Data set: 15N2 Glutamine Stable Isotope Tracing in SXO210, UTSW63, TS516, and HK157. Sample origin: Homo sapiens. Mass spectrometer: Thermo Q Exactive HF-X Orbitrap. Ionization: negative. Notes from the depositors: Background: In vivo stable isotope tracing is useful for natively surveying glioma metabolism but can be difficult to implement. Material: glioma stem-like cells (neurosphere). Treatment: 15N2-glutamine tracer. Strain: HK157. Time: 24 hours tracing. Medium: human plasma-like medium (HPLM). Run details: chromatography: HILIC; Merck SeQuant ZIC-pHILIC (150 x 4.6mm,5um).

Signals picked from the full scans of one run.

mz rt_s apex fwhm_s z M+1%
220.887 107 1.5e6 5 - -
100.964 107 1.3e6 5 - -
100.927 107 1.0e6 8 - -
236.861 107 9.0e5 6 - -
222.884 107 8.2e5 5 - -
98.949 108 2.2e8 5 1 0
100.965 108 1.2e6 9 - -
171.102 108 9.8e5 8 1 8
98.949 109 1.5e8 5 1 0
94.981 109 1.1e7 11 - -
212.021 109 5.6e6 17 - -
248.080 109 2.5e6 9 - -
141.017 110 2.0e6 16 - -
207.012 110 9.6e5 3 - -
168.989 111 1.5e7 21 - -
260.032 111 1.4e6 188 1 14
137.940 111 1.1e6 59 - -
207.012 112 3.0e6 5 1 10
124.999 113 1.9e7 6 - -
73.029 113 2.8e6 5 - -
242.176 115 6.9e6 9 1 13
248.080 115 3.5e6 7 2 28
76.970 115 1.7e6 21 - -
94.981 116 1.2e7 14 - -
136.015 116 5.8e6 9 - -
185.010 116 4.4e6 40 - -
155.002 116 3.2e6 7 - -
135.945 116 2.8e6 22 - -
109.004 116 2.7e6 44 - -
164.010 116 2.5e6 7 - -
194.011 116 1.0e6 77 - -
124.999 117 4.3e7 7 1 0
185.994 117 3.6e6 15 - -
115.076 117 3.5e6 3 - -
73.029 117 3.1e6 5 - -
126.002 117 1.6e6 7 1 14
119.035 117 1.1e6 23 - -
124.999 118 3.9e7 5 1 0
129.055 118 1.6e6 10 1 7
164.010 119 2.3e6 19 - -
172.958 120 2.0e6 41 - -
229.048 122 4.1e6 32 - -
223.037 122 3.8e6 13 - -
73.029 122 2.6e6 8 - -
228.160 122 7.7e5 5 1 10
204.124 123 1.3e6 7 1 9
101.061 124 2.5e6 6 - -
168.989 127 1.8e7 13 - -
73.029 127 3.1e6 7 1 2
87.045 127 9.0e5 8 1 4
94.981 130 6.5e6 3 - -
136.999 130 1.2e6 6 - -
119.035 130 9.5e5 8 - -
94.980 133 6.6e6 3 - -
212.021 133 4.6e6 6 - -
73.029 133 2.9e6 17 - -
136.999 133 1.3e6 12 - -
94.981 134 6.0e6 5 - -
223.037 134 3.2e6 6 - -
101.061 137 2.4e6 9 - -
168.989 138 1.7e7 16 - -
124.999 139 1.0e7 6 - -
141.017 139 2.3e6 34 - -
124.999 142 1.2e7 12 - -
94.981 144 8.5e6 12 1 1
212.021 144 4.8e6 9 - -
185.994 144 3.1e6 14 - -
208.026 144 1.3e6 15 - -
135.945 145 1.7e6 6 - -
166.054 145 8.2e5 67 - -
124.999 146 1.2e7 12 - -
94.981 146 8.3e6 5 - -
119.035 146 9.2e5 14 - -
94.981 148 8.1e6 4 - -
73.029 148 3.1e6 35 - -
135.945 149 1.8e6 5 - -
114.936 149 7.8e5 5 - -
172.958 151 1.6e6 9 - -
116.934 152 9.4e5 5 - -
124.999 155 1.0e7 7 - -
185.994 155 3.2e6 30 - -
168.989 156 1.6e7 29 - -
114.936 158 5.6e6 13 1 2
119.035 159 1.1e6 15 - -
101.061 160 2.0e6 5 - -
141.017 165 2.3e6 21 - -
135.945 165 1.8e6 14 - -
119.035 165 1.1e6 8 - -
136.015 166 5.2e6 22 - -
212.021 166 4.8e6 29 - -
229.048 166 4.8e6 53 - -
185.010 166 4.0e6 62 - -
164.010 166 2.3e6 28 - -
109.004 166 2.3e6 26 - -
172.958 166 1.9e6 13 - -
136.999 166 1.1e6 8 - -
194.011 166 9.5e5 112 - -
101.061 167 3.0e6 12 - -
141.017 173 2.4e6 8 - -
101.061 174 3.0e6 11 - -
94.981 176 8.9e6 5 - -
172.958 176 2.1e6 11 - -
166.054 178 8.3e5 41 - -
119.035 179 1.1e6 20 - -
94.981 180 9.3e6 8 - -
223.037 181 4.0e6 48 - -
185.994 181 3.4e6 16 - -
135.945 181 1.9e6 20 - -
180.031 181 1.1e6 126 - -
156.990 181 9.4e5 5 - -
73.029 182 2.6e6 5 - -
124.999 188 1.2e7 5 - -
73.029 189 2.7e6 12 - -
135.945 190 1.8e6 6 - -
72.993 190 7.7e5 35 - -
185.010 192 3.7e6 12 - -
155.002 192 2.8e6 33 - -
136.999 192 1.2e6 22 - -
366.049 192 1.1e6 194 - -
124.999 193 1.3e7 13 1 4
136.015 193 5.4e6 11 - -
212.021 193 5.2e6 21 - -
223.037 193 3.8e6 12 - -
141.017 193 2.6e6 23 - -
164.010 193 2.2e6 14 - -
109.004 193 2.2e6 12 - -
76.970 193 1.4e6 12 - -
94.981 194 9.4e6 9 - -
172.958 194 2.0e6 15 - -
101.061 197 2.2e6 6 - -
223.037 199 3.8e6 14 - -
185.994 199 3.1e6 9 - -
73.029 199 2.7e6 6 - -
135.945 199 1.9e6 13 - -
136.999 199 1.1e6 11 - -
136.015 200 5.6e6 12 - -
155.002 200 2.8e6 15 - -
141.017 200 2.6e6 6 - -
94.981 201 9.2e6 5 - -
185.010 201 3.8e6 13 - -
73.029 201 2.8e6 7 - -
164.010 201 2.1e6 59 - -
172.958 201 2.0e6 14 - -
119.035 201 1.2e6 5 - -
124.999 202 1.4e7 8 - -
212.021 202 4.8e6 14 - -
109.004 202 2.2e6 9 - -
94.981 203 9.1e6 8 - -
101.061 203 2.4e6 8 - -
119.035 204 9.1e5 15 - -
141.017 206 2.6e6 6 - -
101.061 207 2.3e6 7 - -
136.999 208 1.1e6 4 - -
94.981 209 7.6e6 7 - -
136.015 209 5.0e6 13 - -
124.999 210 1.2e7 6 - -
136.999 211 1.1e6 11 - -
212.021 213 4.7e6 13 - -
109.004 213 2.0e6 14 - -
138.940 220 1.4e6 11 1 2
136.999 220 1.0e6 11 - -
146.966 220 8.7e5 8 - -
168.989 221 1.4e7 7 - -
94.981 223 4.0e6 7 - -
136.015 224 4.5e6 13 - -
212.021 224 4.1e6 6 - -
73.029 224 2.7e6 4 - -
119.035 224 1.0e6 11 - -
168.989 227 1.6e7 6 - -
185.994 227 2.5e6 7 - -
185.010 228 3.1e6 25 - -
124.999 230 1.0e7 4 1 0
156.991 230 9.2e5 8 - -
136.999 230 8.7e5 9 - -
94.981 233 5.5e6 9 - -
76.970 233 7.8e5 7 - -
124.999 235 1.1e7 14 - -
119.035 235 1.2e6 22 - -
192.066 235 7.8e5 5 - -
136.015 236 4.6e6 14 - -
121.030 236 1.8e6 6 1 11
87.045 236 1.5e6 5 - -
94.981 238 5.6e6 11 1 1
73.029 238 2.9e6 18 - -
168.989 240 1.8e7 13 - -
121.029 240 2.7e6 9 1 7
229.048 241 5.4e6 62 - -
192.066 241 1.2e6 9 1 12
73.029 242 2.9e6 5 - -
94.981 244 4.8e6 7 - -
121.030 245 1.3e6 5 - -
124.999 247 8.8e6 11 1 0
94.981 247 4.9e6 8 - -
136.015 247 4.3e6 12 - -
212.021 247 3.3e6 13 - -
141.017 247 3.1e6 32 - -
223.037 247 2.3e6 6 - -
73.029 248 3.0e6 13 - -
185.994 248 2.1e6 7 - -
87.045 248 1.2e6 14 - -
